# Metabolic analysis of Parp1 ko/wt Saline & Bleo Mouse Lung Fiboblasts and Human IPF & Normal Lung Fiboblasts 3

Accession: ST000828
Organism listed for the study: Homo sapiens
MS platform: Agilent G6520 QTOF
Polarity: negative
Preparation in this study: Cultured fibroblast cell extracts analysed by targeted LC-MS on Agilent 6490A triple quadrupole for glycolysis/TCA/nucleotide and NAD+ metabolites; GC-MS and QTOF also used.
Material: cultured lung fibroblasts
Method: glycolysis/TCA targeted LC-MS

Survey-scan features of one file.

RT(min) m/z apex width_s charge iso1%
17.37 984.015 1.3e3 7 - -
17.37 171.136 8.8e2 40 - -
17.37 87.008 6.3e2 18 - -
17.39 325.040 1.4e3 12 - -
17.39 982.392 6.2e2 9 - -
17.41 300.048 1.5e3 23 - -
17.41 156.991 6.4e2 25 - -
17.42 116.966 9.2e2 8 - -
17.42 132.029 6.3e2 22 - -
17.44 208.071 5.9e2 9 - -
17.46 302.942 1.2e3 9 - -
17.46 288.969 1.0e3 13 - -
17.46 481.009 9.2e2 9 - -
17.46 190.020 7.7e2 10 - -
17.46 304.939 6.1e2 9 - -
17.47 511.022 1.2e3 14 - -
17.47 302.947 1.1e3 8 - -
17.49 314.965 1.4e3 11 - -
17.49 235.990 8.8e2 13 - -
17.49 349.055 7.4e2 13 - -
17.49 311.014 6.8e2 15 - -
17.51 401.020 1.5e3 14 - -
17.51 264.040 1.3e3 17 - -
17.51 536.081 9.1e2 7 - -
17.51 364.937 9.0e2 16 - -
17.51 391.002 8.8e2 12 - -
17.51 517.042 6.9e2 10 - -
17.51 460.041 6.3e2 10 - -
17.51 313.967 6.1e2 7 - -
17.54 270.964 1.7e3 6 - -
17.54 525.069 1.7e3 14 - -
17.54 983.998 1.3e3 35 - -
17.54 323.001 1.3e3 8 - -
17.54 411.007 1.0e3 10 - -
17.54 431.036 7.7e2 10 - -
17.54 526.999 5.9e2 10 - -
17.54 129.021 5.8e2 22 - -
17.56 384.984 1.5e3 17 - -
17.56 348.960 1.4e3 13 - -
17.56 264.037 1.1e3 10 - -
